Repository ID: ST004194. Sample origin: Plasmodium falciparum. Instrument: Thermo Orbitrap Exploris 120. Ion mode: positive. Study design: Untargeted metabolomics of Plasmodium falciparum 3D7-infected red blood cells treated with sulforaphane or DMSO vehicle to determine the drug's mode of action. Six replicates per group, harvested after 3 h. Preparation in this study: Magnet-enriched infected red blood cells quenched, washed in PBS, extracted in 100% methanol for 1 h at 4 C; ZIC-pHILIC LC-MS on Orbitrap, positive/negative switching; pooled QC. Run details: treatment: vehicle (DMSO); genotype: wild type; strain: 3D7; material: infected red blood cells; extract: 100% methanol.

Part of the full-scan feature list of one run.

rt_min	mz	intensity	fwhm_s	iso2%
6.35	235.913	4.0e5	50	-
6.35	649.811	2.9e5	18	-
6.35	313.176	2.1e5	52	-
6.37	671.924	3.8e5	19	-
6.37	212.088	3.0e5	24	-
6.37	729.681	2.6e5	9	-
6.37	693.738	2.5e5	6	-
6.37	86.096	2.1e5	36	-
6.38	171.113	3.1e6	22	-
6.38	170.086	3.9e5	5	-
6.38	132.102	3.3e5	60	-
6.40	641.107	3.1e5	11	-
6.40	453.311	2.3e5	10	-
6.41	676.027	3.4e5	10	-
6.41	667.421	3.0e5	8	-
6.41	645.308	2.9e5	4	-
6.41	759.031	2.2e5	9	-
6.41	679.561	2.1e5	9	-
6.43	671.623	3.1e5	13	-
6.43	664.419	2.5e5	5	-
6.44	150.055	3.7e5	13	-
6.44	654.014	3.6e5	7	-
6.44	400.211	3.3e5	27	-
6.44	521.228	3.3e5	19	-
6.44	640.496	3.1e5	5	-
6.44	283.140	3.0e5	18	-
6.44	654.214	2.7e5	17	-
6.44	685.655	2.6e5	5	-
6.44	652.321	2.4e5	5	-
6.46	171.113	2.7e6	5	-
6.46	310.140	1.0e6	21	-
6.46	667.522	2.8e5	21	-
6.46	658.616	2.7e5	21	-
6.46	628.399	2.6e5	12	-
6.46	971.673	2.1e5	25	-
6.47	227.169	3.3e5	16	-
6.49	269.161	2.3e6	23	-
6.49	168.065	1.4e6	13	-
6.49	147.113	2.9e5	98	-
6.49	680.729	2.4e5	7	-
6.50	194.067	8.9e5	11	-
6.50	464.334	2.8e5	37	-
6.52	213.094	2.8e5	14	-
6.52	649.711	2.6e5	11	-
6.53	104.071	1.3e6	40	-
6.53	106.086	4.4e5	102	-
6.53	676.327	3.3e5	7	-
6.53	187.126	2.8e5	27	-
6.55	531.256	8.5e5	16	-
6.55	232.154	6.4e5	15	-
6.55	267.065	2.4e5	12	-
6.55	400.198	2.3e5	22	-
6.57	188.071	2.7e6	5	-
6.57	233.915	4.2e5	37	-
6.57	212.102	3.1e5	13	-
6.57	484.745	2.3e5	16	-
6.60	636.403	3.4e5	4	-
6.60	433.248	2.4e5	15	-
6.60	174.128	2.3e5	107	-
6.61	171.113	2.9e6	5	-
6.61	365.207	3.0e5	100	-
6.61	104.107	2.3e5	15	-
6.61	441.344	2.1e5	71	-
6.63	219.134	1.7e6	42	-
6.63	340.774	2.5e5	10	-
6.63	671.826	2.5e5	13	-
6.64	649.610	2.7e5	15	-
6.66	472.357	4.6e5	71	-
6.66	263.139	3.4e5	19	-
6.66	248.141	2.5e5	14	-
6.67	430.222	6.4e5	35	-
6.67	340.241	3.2e5	25	-
6.69	247.152	2.4e5	10	-
6.70	171.113	2.9e6	6	-
6.70	403.198	1.9e6	23	-
6.70	684.932	3.2e5	11	-
6.70	679.462	3.0e5	87	-
6.70	383.296	2.5e5	31	-
6.70	660.234	2.3e5	9	-
6.72	229.182	2.6e5	21	-
6.75	213.095	3.0e5	16	-
6.75	656.253	2.2e5	70	-
6.76	259.165	3.8e5	64	-
6.76	667.321	3.5e5	12	-
6.76	663.019	3.0e5	10	-
6.76	667.221	2.4e5	12	-
6.78	373.233	1.0e6	51	-
6.78	614.286	3.8e5	22	-
6.79	631.999	2.4e5	9	-
6.81	662.918	3.3e5	18	-
6.81	654.114	2.8e5	7	-
6.81	676.327	2.7e5	11	-
6.82	171.113	3.1e6	6	-
6.82	118.086	3.0e6	52	-
6.82	144.982	2.2e6	37	-
6.82	95.060	1.3e6	62	-
6.82	100.112	6.6e5	258	-
6.82	212.089	3.8e5	27	-
6.82	679.473	3.5e5	11	-
6.82	340.748	2.9e5	29	-
